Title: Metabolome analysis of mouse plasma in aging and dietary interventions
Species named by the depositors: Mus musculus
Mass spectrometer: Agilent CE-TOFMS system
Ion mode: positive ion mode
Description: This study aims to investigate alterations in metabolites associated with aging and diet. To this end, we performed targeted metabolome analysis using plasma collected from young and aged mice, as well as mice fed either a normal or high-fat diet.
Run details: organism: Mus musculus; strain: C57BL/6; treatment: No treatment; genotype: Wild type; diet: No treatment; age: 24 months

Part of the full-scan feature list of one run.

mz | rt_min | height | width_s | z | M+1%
162.996 | 1.36 | 2.5e3 | 5 | - | -
66.836 | 1.38 | 3.4e3 | 9 | - | -
66.634 | 1.39 | 4.5e3 | 5 | - | -
66.028 | 1.42 | 8.5e3 | 5 | - | -
65.925 | 1.43 | 9.5e3 | 8 | - | -
107.069 | 1.43 | 4.2e3 | 15 | - | -
68.015 | 1.45 | 4.0e3 | 7 | - | -
67.384 | 1.45 | 2.4e3 | 7 | - | -
66.455 | 1.46 | 5.4e3 | 5 | - | -
162.995 | 1.51 | 2.8e3 | 32 | - | -
425.213 | 1.52 | 6.1e3 | 6 | - | -
68.996 | 1.52 | 5.3e3 | 5 | - | -
107.072 | 1.57 | 4.4e3 | 131 | - | -
67.171 | 1.59 | 3.4e3 | 7 | - | -
117.011 | 1.59 | 2.7e3 | 122 | - | -
425.220 | 1.60 | 6.5e3 | 11 | - | -
183.211 | 1.61 | 2.8e3 | 63 | - | -
97.211 | 1.61 | 2.5e3 | 4 | - | -
66.277 | 1.62 | 7.4e3 | 8 | - | -
66.940 | 1.62 | 3.2e3 | 11 | - | -
151.096 | 1.65 | 4.3e3 | 22 | - | -
66.719 | 1.65 | 4.0e3 | 4 | - | -
413.323 | 1.65 | 3.6e3 | 309 | - | -
487.359 | 1.66 | 3.1e3 | 267 | - | -
66.029 | 1.67 | 8.4e3 | 9 | - | -
83.149 | 1.70 | 2.9e3 | 31 | - | -
69.000 | 1.75 | 5.3e3 | 21 | - | -
151.090 | 1.75 | 3.7e3 | 6 | - | -
66.160 | 1.76 | 1.2e4 | 5 | - | -
68.998 | 1.76 | 5.4e3 | 65 | - | -
68.022 | 1.76 | 4.4e3 | 23 | - | -
67.256 | 1.76 | 2.8e3 | 5 | - | -
65.907 | 1.78 | 1.0e4 | 5 | - | -
297.239 | 1.78 | 2.5e3 | 6 | - | -
162.990 | 1.79 | 2.6e3 | 6 | - | -
66.352 | 1.80 | 6.2e3 | 6 | - | -
66.728 | 1.80 | 3.9e3 | 10 | - | -
65.967 | 1.82 | 9.0e3 | 6 | - | -
97.211 | 1.82 | 2.6e3 | 5 | - | -
65.921 | 1.83 | 9.7e3 | 5 | - | -
